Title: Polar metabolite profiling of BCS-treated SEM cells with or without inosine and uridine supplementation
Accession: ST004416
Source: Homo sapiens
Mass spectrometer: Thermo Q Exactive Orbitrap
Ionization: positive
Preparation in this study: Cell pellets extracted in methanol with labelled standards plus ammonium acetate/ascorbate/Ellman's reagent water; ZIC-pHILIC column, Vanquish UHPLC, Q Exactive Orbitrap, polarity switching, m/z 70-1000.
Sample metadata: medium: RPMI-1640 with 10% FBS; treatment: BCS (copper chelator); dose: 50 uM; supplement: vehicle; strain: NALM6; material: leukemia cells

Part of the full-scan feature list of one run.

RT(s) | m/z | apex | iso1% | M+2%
597 | 231.097 | 7.4e5 | - | -
597 | 239.066 | 7.1e5 | - | -
597 | 319.077 | 6.7e5 | - | -
597 | 213.087 | 2.2e5 | - | -
597 | 484.129 | 2.1e5 | - | -
597 | 214.082 | 1.9e5 | - | -
597 | 279.090 | 1.6e5 | - | -
597 | 302.243 | 1.4e5 | - | -
597 | 338.119 | 1.1e5 | - | -
597 | 86.096 | 1.0e5 | - | -
597 | 123.080 | 9.7e4 | - | -
597 | 130.123 | 9.0e4 | - | -
597 | 491.090 | 8.8e4 | - | -
597 | 428.140 | 8.8e4 | - | -
597 | 141.066 | 8.6e4 | - | -
597 | 85.028 | 8.2e4 | - | -
597 | 237.196 | 8.1e4 | - | -
597 | 176.103 | 7.4e4 | - | -
598 | 340.087 | 1.0e6 | - | -
598 | 489.085 | 3.3e5 | - | -
598 | 277.055 | 3.0e5 | - | -
598 | 367.098 | 2.8e5 | - | -
598 | 205.082 | 2.1e5 | - | -
598 | 444.134 | 1.4e5 | - | -
598 | 292.066 | 1.1e5 | - | -
598 | 677.092 | 1.0e5 | - | -
599 | 227.055 | 3.7e5 | - | -
599 | 287.039 | 1.8e5 | - | -
599 | 142.050 | 1.1e5 | - | -
599 | 371.315 | 8.7e4 | - | -
599 | 187.071 | 8.4e4 | - | -
599 | 184.062 | 8.2e4 | - | -
600 | 305.050 | 6.8e5 | 12 | -
600 | 259.045 | 6.3e5 | - | -
600 | 348.055 | 5.8e5 | - | -
600 | 444.101 | 5.0e5 | - | -
600 | 200.055 | 2.6e5 | - | -
600 | 271.044 | 2.2e5 | - | -
600 | 182.045 | 2.1e5 | - | -
600 | 287.064 | 1.6e5 | - | -
